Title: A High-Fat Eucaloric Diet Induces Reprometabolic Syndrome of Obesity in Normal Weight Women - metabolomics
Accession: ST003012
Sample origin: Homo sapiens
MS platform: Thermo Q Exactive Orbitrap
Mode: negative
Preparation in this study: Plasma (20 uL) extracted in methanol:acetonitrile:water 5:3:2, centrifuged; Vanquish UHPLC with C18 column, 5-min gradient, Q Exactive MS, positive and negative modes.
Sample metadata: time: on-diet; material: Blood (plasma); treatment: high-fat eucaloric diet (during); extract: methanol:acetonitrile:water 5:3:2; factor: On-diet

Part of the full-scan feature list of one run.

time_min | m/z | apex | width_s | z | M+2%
3.40 | 106.051 | 1.2e5 | 5 | - | -
3.40 | 84.021 | 1.2e5 | 42 | - | -
3.40 | 152.009 | 1.0e5 | 4 | - | -
3.40 | 181.036 | 9.1e4 | 2 | - | -
3.40 | 125.017 | 7.5e4 | 4 | - | -
3.40 | 116.940 | 6.5e4 | 2 | - | -
3.40 | 214.092 | 1.9e5 | 50 | - | -
3.40 | 344.138 | 9.3e4 | 4 | - | -
3.40 | 306.122 | 9.1e4 | 7 | - | -
3.41 | 92.013 | 7.0e4 | 3 | - | -
3.42 | 114.948 | 6.2e4 | 3 | - | -
3.42 | 106.070 | 1.1e5 | 4 | - | -
3.42 | 106.028 | 9.1e4 | 8 | - | -
3.42 | 129.032 | 8.1e4 | 2 | - | -
3.43 | 158.059 | 8.6e4 | 3 | - | -
3.43 | 147.074 | 7.5e4 | 5 | - | -
3.43 | 613.560 | 1.5e5 | 2 | - | -
3.43 | 334.154 | 7.9e4 | 3 | - | -
3.44 | 179.020 | 1.1e5 | 10 | - | -
3.44 | 125.017 | 6.3e4 | 2 | - | -
3.44 | 185.070 | 7.6e4 | 2 | - | -
3.44 | 211.081 | 6.1e4 | 2 | - | -
3.45 | 309.280 | 1.7e5 | 3 | - | -
3.45 | 245.116 | 7.8e4 | 8 | - | -
3.45 | 144.922 | 7.6e4 | 4 | - | -
3.45 | 206.031 | 8.0e4 | 2 | - | -
3.45 | 92.013 | 7.4e4 | 2 | - | -
3.45 | 215.093 | 7.2e4 | 4 | - | -
3.46 | 185.066 | 1.3e5 | 38 | - | -
3.46 | 106.051 | 1.2e5 | 2 | - | -
3.46 | 267.100 | 9.6e4 | 7 | - | -
3.46 | 112.014 | 9.5e4 | 10 | - | -
3.46 | 309.122 | 8.9e4 | 9 | - | -
3.46 | 228.108 | 7.4e4 | 3 | - | -
3.47 | 123.006 | 8.4e4 | 2 | - | -
3.47 | 243.064 | 8.1e4 | 5 | - | -
3.47 | 108.040 | 6.7e4 | 3 | - | -
3.48 | 241.084 | 2.6e5 | 57 | - | -
3.48 | 181.051 | 2.5e5 | 49 | - | -
3.48 | 212.069 | 2.1e5 | 29 | - | -
3.48 | 183.030 | 1.8e5 | 2 | - | -
3.48 | 239.069 | 1.6e5 | 27 | - | -
3.48 | 265.096 | 1.5e5 | 43 | - | -
3.48 | 207.042 | 1.4e5 | 4 | - | -
3.48 | 154.025 | 1.4e5 | 19 | - | -
3.48 | 262.085 | 1.3e5 | 28 | - | -
3.48 | 121.022 | 1.1e5 | 10 | - | -
3.48 | 197.046 | 1.1e5 | 6 | - | -
3.48 | 210.042 | 1.0e5 | 3 | - | -
3.48 | 206.068 | 1.0e5 | 6 | - | -
3.48 | 162.049 | 1.0e5 | 6 | - | -
3.48 | 224.057 | 9.9e4 | 4 | - | -
3.48 | 132.007 | 9.9e4 | 2 | - | -
3.48 | 104.011 | 9.8e4 | 3 | - | -
3.48 | 192.052 | 9.6e4 | 4 | - | -
3.48 | 169.039 | 9.0e4 | 3 | - | -
3.48 | 181.036 | 8.6e4 | 3 | - | -
3.48 | 118.023 | 8.2e4 | 2 | - | -
3.48 | 192.077 | 7.4e4 | 2 | - | -
3.48 | 136.998 | 7.2e4 | 3 | - | -
3.48 | 201.097 | 9.9e4 | 10 | - | -
3.48 | 266.080 | 9.6e4 | 2 | - | -
3.48 | 217.120 | 8.4e4 | 2 | - | -
3.49 | 106.070 | 1.3e5 | 2 | - | -
3.49 | 285.083 | 8.3e4 | 2 | - | -
3.49 | 117.931 | 8.3e4 | 8 | - | -
3.49 | 156.039 | 6.7e4 | 9 | - | -
3.50 | 121.028 | 2.0e5 | 4 | - | -
3.50 | 116.934 | 7.3e4 | 1 | - | -
3.50 | 259.095 | 7.6e4 | 2 | - | -
3.51 | 213.078 | 9.8e4 | 11 | - | -
3.51 | 294.111 | 7.6e4 | 6 | - | -
3.51 | 268.096 | 1.5e5 | 52 | - | -
3.51 | 158.059 | 7.2e4 | 2 | - | -
3.52 | 137.034 | 3.0e5 | 98 | - | -
3.52 | 93.019 | 2.9e5 | 5 | - | -
3.52 | 114.008 | 2.8e5 | 2 | - | -
3.52 | 131.011 | 2.8e5 | 2 | - | -
3.52 | 72.992 | 2.2e5 | 32 | - | -
3.52 | 139.014 | 1.5e5 | 15 | - | -
3.52 | 129.032 | 1.5e5 | 8 | - | -
3.52 | 193.036 | 1.1e5 | 9 | - | -
3.52 | 136.998 | 1.0e5 | 9 | - | -
3.52 | 87.007 | 1.0e5 | 11 | - | -
3.52 | 117.008 | 9.0e4 | 3 | - | -
3.52 | 221.058 | 1.5e5 | 19 | - | -
3.53 | 75.007 | 2.1e5 | 14 | - | -
3.53 | 120.043 | 1.4e5 | 46 | - | -
3.53 | 128.009 | 1.4e5 | 28 | - | -
3.53 | 179.093 | 9.1e4 | 7 | - | -
3.53 | 163.098 | 8.7e4 | 5 | - | -
3.53 | 280.095 | 8.4e4 | 4 | - | -
3.53 | 346.154 | 7.5e4 | 8 | - | -
3.54 | 144.922 | 1.1e5 | 4 | - | -
3.54 | 139.025 | 2.0e5 | 8 | - | -
3.54 | 137.993 | 1.2e5 | 14 | - | -
3.54 | 114.030 | 9.8e4 | 3 | - | -
3.54 | 162.086 | 6.9e4 | 3 | - | -
3.55 | 687.579 | 9.5e4 | 4 | - | -
3.55 | 236.094 | 9.0e4 | 4 | - | -
3.56 | 109.998 | 2.4e5 | 15 | - | -
3.56 | 96.019 | 2.4e5 | 7 | - | -
3.56 | 123.006 | 2.2e5 | 5 | - | -
3.56 | 127.014 | 1.9e5 | 15 | - | -
3.56 | 99.990 | 1.7e5 | 16 | - | -
3.56 | 100.014 | 1.5e5 | 13 | - | -
3.56 | 137.009 | 1.3e5 | 10 | - | -
3.56 | 112.014 | 1.2e5 | 14 | - | -
3.56 | 151.014 | 1.0e5 | 4 | - | -
3.56 | 164.009 | 8.2e4 | 4 | - | -
3.56 | 170.010 | 7.6e4 | 4 | - | -
3.56 | 112.003 | 7.5e4 | 4 | - | -
3.56 | 248.069 | 7.1e4 | 3 | - | -
3.56 | 202.037 | 3.0e5 | 2 | - | -
3.56 | 148.025 | 2.8e5 | 5 | - | -
3.56 | 227.068 | 2.7e5 | 13 | - | -
3.56 | 189.041 | 2.7e5 | 15 | - | -
3.56 | 158.010 | 2.1e5 | 14 | - | -
3.56 | 140.009 | 2.1e5 | 10 | - | -
3.56 | 225.053 | 1.9e5 | 11 | - | -
3.56 | 187.037 | 1.8e5 | 15 | - | -
3.56 | 229.048 | 1.7e5 | 8 | - | -
3.56 | 124.998 | 1.7e5 | 15 | - | -
3.56 | 141.029 | 1.5e5 | 15 | - | -
3.56 | 100.003 | 1.4e5 | 16 | - | -
3.56 | 181.036 | 1.2e5 | 14 | - | -
3.56 | 206.031 | 1.2e5 | 9 | - | -
3.56 | 243.064 | 9.9e4 | 9 | - | -
3.56 | 167.057 | 7.6e4 | 3 | - | -
3.57 | 218.068 | 1.4e5 | 28 | - | -
3.57 | 211.037 | 1.3e5 | 13 | - | -
3.57 | 252.064 | 1.2e5 | 3 | - | -
3.57 | 137.022 | 1.0e5 | 7 | - | -
3.57 | 251.069 | 9.1e4 | 2 | - | -
3.57 | 178.025 | 8.8e4 | 2 | - | -
3.57 | 266.080 | 8.4e4 | 2 | - | -
3.57 | 210.053 | 8.0e4 | 2 | - | -
3.57 | 173.010 | 7.8e4 | 2 | - | -
3.57 | 118.015 | 7.3e4 | 2 | - | -
3.57 | 132.032 | 6.0e4 | 3 | - | -
3.57 | 114.008 | 2.0e5 | 5 | - | -
3.57 | 194.046 | 1.7e5 | 8 | - | -
3.57 | 118.023 | 9.0e4 | 4 | - | -
3.58 | 79.029 | 3.1e5 | 91 | - | -
3.58 | 129.019 | 2.1e5 | 8 | - | -
3.58 | 128.024 | 2.0e5 | 21 | - | -
3.58 | 77.013 | 2.0e5 | 15 | - | -
3.58 | 144.039 | 8.4e4 | 3 | - | -
3.58 | 579.358 | 8.0e4 | 2 | - | -
3.58 | 185.070 | 7.4e4 | 6 | - | -
3.60 | 773.533 | 7.8e4 | 2 | - | -
3.60 | 231.063 | 7.7e4 | 3 | - | -
3.60 | 174.086 | 7.6e4 | 2 | - | -
3.60 | 265.148 | 1.1e5 | 2 | - | -
3.60 | 83.000 | 1.0e5 | 32 | - | -
3.60 | 317.127 | 9.7e4 | 1 | - | -
3.60 | 238.093 | 9.0e4 | 6 | - | -
3.60 | 180.077 | 8.6e4 | 6 | - | -
3.60 | 213.097 | 7.6e4 | 3 | - | -
3.60 | 265.121 | 7.2e4 | 3 | - | -
3.60 | 125.928 | 6.6e4 | 3 | - | -
3.61 | 214.084 | 2.0e5 | 19 | - | -
3.61 | 205.966 | 1.8e5 | 10 | - | -
3.61 | 121.028 | 1.5e5 | 4 | - | -
3.61 | 318.122 | 1.2e5 | 11 | - | -
3.61 | 344.138 | 1.1e5 | 6 | - | -
3.61 | 269.116 | 1.0e5 | 14 | - | -
3.61 | 267.100 | 1.0e5 | 12 | - | -
3.61 | 116.934 | 9.7e4 | 6 | - | -
3.61 | 263.105 | 9.3e4 | 12 | - | -
3.61 | 240.089 | 9.3e4 | 8 | - | -
3.61 | 306.122 | 8.2e4 | 3 | - | -
3.61 | 116.914 | 7.8e4 | 3 | - | -
3.62 | 183.042 | 2.8e5 | 13 | - | -
3.62 | 128.012 | 2.7e5 | 5 | - | -
3.62 | 169.039 | 1.7e5 | 10 | - | -
3.62 | 135.038 | 1.7e5 | 31 | - | -
3.62 | 214.037 | 1.7e5 | 14 | - | -
3.62 | 180.031 | 1.6e5 | 16 | - | -
3.62 | 174.030 | 1.5e5 | 18 | - | -
3.62 | 165.004 | 1.5e5 | 9 | - | -
3.62 | 152.009 | 1.4e5 | 14 | - | -
3.62 | 240.064 | 8.7e4 | 3 | - | -
3.62 | 174.049 | 7.3e4 | 4 | - | -
3.62 | 176.046 | 1.7e5 | 61 | - | -
3.62 | 116.941 | 8.4e4 | 3 | - | -
3.62 | 162.086 | 6.4e4 | 1 | - | -
3.63 | 106.028 | 1.6e5 | 5 | - | -
3.63 | 107.995 | 1.5e5 | 18 | - | -
3.63 | 109.022 | 1.4e5 | 8 | - | -
3.63 | 109.014 | 1.3e5 | 25 | - | -
3.63 | 106.051 | 1.3e5 | 6 | - | -
3.63 | 104.011 | 8.4e4 | 3 | - | -
3.63 | 83.026 | 7.3e4 | 3 | - | -
3.63 | 114.030 | 6.9e4 | 2 | - | -
3.64 | 156.039 | 9.0e4 | 3 | - | -
3.65 | 208.062 | 1.8e5 | 20 | - | -
3.65 | 256.095 | 1.2e5 | 11 | - | -
3.65 | 159.942 | 9.4e4 | 11 | - | -
3.65 | 296.127 | 7.2e4 | 2 | - | -
3.66 | 154.040 | 1.3e5 | 38 | - | -
3.66 | 292.132 | 1.1e5 | 12 | - | -
3.66 | 236.094 | 6.5e4 | 3 | - | -
3.66 | 235.074 | 1.8e5 | 29 | - | -
3.66 | 174.086 | 9.7e4 | 9 | - | -
3.66 | 206.068 | 8.9e4 | 9 | - | -
3.66 | 190.109 | 7.4e4 | 2 | - | -
3.67 | 197.046 | 1.4e5 | 14 | - | -
3.67 | 262.988 | 1.0e5 | 8 | - | -
3.67 | 201.957 | 1.0e5 | 14 | - | -
3.67 | 114.948 | 8.0e4 | 6 | - | -
3.67 | 246.100 | 6.6e4 | 2 | - | -
3.67 | 159.999 | 1.5e5 | 9 | - | -
3.67 | 140.939 | 1.2e5 | 46 | - | -
3.67 | 230.068 | 1.1e5 | 52 | - | -
3.68 | 156.944 | 2.3e5 | 47 | - | -
3.68 | 597.369 | 8.6e4 | 10 | - | -
3.68 | 533.352 | 8.3e4 | 4 | - | -
3.68 | 153.030 | 7.6e4 | 4 | - | -
3.68 | 788.524 | 7.3e4 | 2 | - | -
3.68 | 126.030 | 2.1e5 | 15 | - | -
3.68 | 100.022 | 1.1e5 | 4 | - | -
3.68 | 84.019 | 1.1e5 | 12 | - | -
3.68 | 144.039 | 9.5e4 | 7 | - | -
3.68 | 104.011 | 9.0e4 | 4 | - | -
3.69 | 94.011 | 8.5e4 | 3 | - | -
3.69 | 178.036 | 6.8e4 | 3 | - | -
3.69 | 132.030 | 3.1e5 | 14 | - | -
3.69 | 79.016 | 2.0e5 | 13 | - | -
3.69 | 105.019 | 1.4e5 | 14 | - | -
3.69 | 166.025 | 1.4e5 | 9 | - | -
3.69 | 228.053 | 1.2e5 | 18 | - | -
3.69 | 240.064 | 1.1e5 | 2 | - | -
3.69 | 105.032 | 1.1e5 | 4 | - | -
3.70 | 162.030 | 3.2e5 | 15 | - | -
3.70 | 195.042 | 3.1e5 | 2 | - | -
3.70 | 114.008 | 3.1e5 | 4 | - | -
3.70 | 204.052 | 3.1e5 | 4 | - | -
3.70 | 185.046 | 3.0e5 | 15 | - | -
3.70 | 82.016 | 3.0e5 | 5 | - | -
3.70 | 98.011 | 3.0e5 | 2 | - | -
3.70 | 149.009 | 3.0e5 | 14 | - | -
3.70 | 167.035 | 3.0e5 | 5 | - | -
3.70 | 123.038 | 2.8e5 | 14 | - | -
3.70 | 212.057 | 2.8e5 | 14 | - | -
3.70 | 199.037 | 2.5e5 | 10 | - | -
3.70 | 119.048 | 2.4e5 | 33 | - | -
3.70 | 216.052 | 2.3e5 | 9 | - | -
3.70 | 160.014 | 2.3e5 | 10 | - | -
3.70 | 140.024 | 2.2e5 | 11 | - | -
3.70 | 171.042 | 2.2e5 | 8 | - | -
3.70 | 201.052 | 2.2e5 | 10 | - | -
3.70 | 215.068 | 2.2e5 | 37 | - | -
3.70 | 146.022 | 2.1e5 | 2 | - | -
3.70 | 215.032 | 2.0e5 | 4 | - | -
3.70 | 176.021 | 1.9e5 | 14 | - | -
3.70 | 188.021 | 1.9e5 | 14 | - | -
3.70 | 179.020 | 1.9e5 | 14 | - | -
3.70 | 236.069 | 1.8e5 | 7 | - | -
3.70 | 132.007 | 1.8e5 | 5 | - | -
3.70 | 187.025 | 1.8e5 | 12 | - | -
3.70 | 165.004 | 1.8e5 | 3 | - | -
3.70 | 160.038 | 1.8e5 | 4 | - | -
3.70 | 169.015 | 1.7e5 | 12 | - | -
3.70 | 129.032 | 1.7e5 | 4 | - | -
3.70 | 200.021 | 1.6e5 | 13 | - | -
3.70 | 201.041 | 1.6e5 | 18 | - | -
3.70 | 210.042 | 1.6e5 | 14 | - | -
3.70 | 149.035 | 1.5e5 | 16 | - | -
3.70 | 207.042 | 1.5e5 | 14 | - | -
3.70 | 252.064 | 1.4e5 | 9 | - | -
3.70 | 137.009 | 1.3e5 | 4 | - | -
3.70 | 180.041 | 1.3e5 | 16 | - | -
3.70 | 106.028 | 1.3e5 | 6 | - | -
3.70 | 222.053 | 1.3e5 | 3 | - | -
3.70 | 125.017 | 1.3e5 | 4 | - | -
3.70 | 224.058 | 1.3e5 | 12 | - | -
3.70 | 254.080 | 1.2e5 | 30 | - | -
3.70 | 248.069 | 1.2e5 | 8 | - | -
3.70 | 189.052 | 1.2e5 | 11 | - | -
3.70 | 137.022 | 1.2e5 | 3 | - | -
3.70 | 191.021 | 1.1e5 | 3 | - | -
3.70 | 193.036 | 1.1e5 | 2 | - | -
3.70 | 217.048 | 1.0e5 | 2 | - | -
3.70 | 266.080 | 8.9e4 | 5 | - | -
3.70 | 112.003 | 7.9e4 | 3 | - | -
3.70 | 185.070 | 7.8e4 | 7 | - | -
3.71 | 276.100 | 1.8e5 | 51 | - | -
3.72 | 132.922 | 2.1e5 | 14 | - | -
3.72 | 253.096 | 1.8e5 | 7 | - | -
3.72 | 224.069 | 1.6e5 | 29 | - | -
3.72 | 303.112 | 1.4e5 | 11 | - | -
3.72 | 319.143 | 1.1e5 | 3 | - | -
3.72 | 309.122 | 9.9e4 | 3 | - | -
3.72 | 136.998 | 9.7e4 | 3 | - | -
3.72 | 238.093 | 9.7e4 | 2 | - | -
3.72 | 212.077 | 9.3e4 | 9 | - | -
3.72 | 265.121 | 8.9e4 | 4 | - | -
3.72 | 317.127 | 8.7e4 | 7 | - | -
3.72 | 294.111 | 8.7e4 | 3 | - | -
3.72 | 163.098 | 7.8e4 | 4 | - | -
3.72 | 106.047 | 7.4e4 | 4 | - | -
3.72 | 280.096 | 7.2e4 | 5 | - | -
3.72 | 236.094 | 6.4e4 | 4 | - | -
3.72 | 167.020 | 2.5e5 | 14 | - | -
3.72 | 112.998 | 1.5e5 | 37 | - | -
3.72 | 206.031 | 1.3e5 | 4 | - | -
3.72 | 277.004 | 7.6e4 | 3 | - | -
3.72 | 176.065 | 6.5e4 | 5 | - | -
3.73 | 281.127 | 1.3e5 | 3 | - | -
3.73 | 174.933 | 1.1e5 | 14 | - | -
3.73 | 344.138 | 9.9e4 | 3 | - | -
3.73 | 296.127 | 9.4e4 | 3 | - | -
3.73 | 203.105 | 7.9e4 | 7 | - | -
3.73 | 346.154 | 7.5e4 | 2 | - | -
3.73 | 256.132 | 6.6e4 | 3 | - | -
3.73 | 213.097 | 6.2e4 | 4 | - | -
3.73 | 125.928 | 5.6e4 | 7 | - | -
3.73 | 182.950 | 2.3e5 | 11 | - | -
3.73 | 890.465 | 1.3e5 | 6 | - | -
3.73 | 253.104 | 1.2e5 | 12 | - | -
3.73 | 687.579 | 6.3e4 | 5 | - | -
3.74 | 290.116 | 1.1e5 | 8 | - | -
3.74 | 147.055 | 1.0e5 | 5 | - | -
3.74 | 244.084 | 9.5e4 | 3 | - | -
3.74 | 100.925 | 7.6e4 | 12 | - | -
3.74 | 295.143 | 6.8e4 | 3 | - | -
3.74 | 211.081 | 6.8e4 | 4 | - | -
3.74 | 114.948 | 6.4e4 | 2 | - | -
3.75 | 117.931 | 1.1e5 | 23 | - | -
3.75 | 213.078 | 9.6e4 | 5 | - | -
3.75 | 162.086 | 7.6e4 | 4 | - | -
3.75 | 259.095 | 7.1e4 | 2 | - | -
3.75 | 262.988 | 6.8e4 | 2 | - | -
3.75 | 199.098 | 1.1e5 | 4 | - | -
3.75 | 66.016 | 9.8e4 | 4 | - | -
3.75 | 240.089 | 9.8e4 | 3 | - | -
3.75 | 179.093 | 9.6e4 | 8 | - | -
3.75 | 246.100 | 9.5e4 | 3 | - | -
3.75 | 87.839 | 7.0e4 | 3 | - | -
3.76 | 154.061 | 1.2e5 | 5 | - | -
3.76 | 137.082 | 1.0e5 | 9 | - | -
3.76 | 215.093 | 9.5e4 | 6 | - | -
3.76 | 192.077 | 9.1e4 | 4 | - | -
3.76 | 137.071 | 8.4e4 | 3 | - | -
3.76 | 866.465 | 7.8e4 | 5 | - | -
3.76 | 113.071 | 7.6e4 | 3 | - | -
3.76 | 207.088 | 7.5e4 | 4 | - | -
3.76 | 116.894 | 7.1e4 | 4 | - | -
3.76 | 139.061 | 6.7e4 | 4 | - | -
3.76 | 111.038 | 6.5e4 | 2 | - | -
3.76 | 258.100 | 6.4e4 | 2 | - | -
3.76 | 180.077 | 1.3e5 | 6 | - | -
3.76 | 168.077 | 8.2e4 | 3 | - | -
3.76 | 152.082 | 7.6e4 | 6 | - | -
3.76 | 151.070 | 7.1e4 | 2 | - | -
3.76 | 220.084 | 6.6e4 | 3 | - | -
3.77 | 885.550 | 1.9e5 | 6 | 1 | -
3.77 | 595.495 | 1.0e5 | 4 | - | -
3.77 | 190.062 | 9.9e4 | 4 | - | -
3.77 | 141.066 | 7.6e4 | 3 | - | -
3.78 | 84.725 | 8.1e4 | 1 | - | -
3.78 | 738.509 | 3.1e5 | 4 | 1 | -
3.78 | 750.545 | 1.4e5 | 4 | 1 | -
3.78 | 87.839 | 1.3e5 | 2 | - | -
3.78 | 858.527 | 1.2e5 | 3 | 1 | -
3.78 | 724.530 | 1.0e5 | 4 | - | -
3.78 | 238.913 | 8.8e4 | 7 | - | -
3.78 | 376.297 | 7.8e4 | 4 | - | -
3.78 | 85.173 | 7.2e4 | 3 | - | -
3.78 | 117.931 | 7.1e4 | 2 | - | -
3.78 | 87.951 | 6.6e4 | 4 | - | -
3.78 | 207.105 | 6.6e4 | 6 | - | -
3.78 | 742.540 | 6.2e4 | 3 | - | -
3.78 | 698.514 | 5.2e4 | 4 | - | -
3.78 | 82.947 | 5.2e4 | 4 | - | -
3.78 | 786.509 | 4.9e4 | 1 | - | -
3.78 | 857.518 | 4.8e4 | 4 | - | -
3.78 | 86.062 | 4.4e4 | 2 | - | -
3.79 | 351.203 | 1.7e5 | 3 | - | -
3.79 | 470.152 | 1.5e5 | 1 | - | -
3.79 | 180.972 | 1.4e5 | 2 | - | -
3.79 | 834.506 | 1.4e5 | 3 | - | -
3.79 | 248.960 | 1.1e5 | 2 | - | -
3.79 | 257.847 | 8.6e4 | 7 | - | -
3.79 | 453.272 | 7.6e4 | 2 | - | -
3.79 | 102.955 | 7.4e4 | 4 | - | -
3.79 | 164.034 | 7.0e4 | 1 | - | -
3.79 | 252.904 | 6.9e4 | 2 | - | -
3.79 | 201.906 | 6.5e4 | 4 | - | -
3.79 | 262.976 | 6.0e4 | 2 | - | -
3.79 | 185.915 | 5.4e4 | 8 | - | -
3.79 | 854.592 | 3.3e4 | 3 | - | -
3.79 | 101.932 | 2.7e5 | 4 | - | -
3.79 | 173.056 | 2.4e5 | 1 | - | -
3.79 | 387.115 | 2.0e5 | 1 | - | -
3.79 | 342.000 | 2.0e5 | 1 | - | -
3.79 | 145.923 | 1.6e5 | 9 | - | -
3.79 | 116.034 | 1.5e5 | 3 | - | -
3.79 | 828.577 | 1.4e5 | 4 | 1 | 28
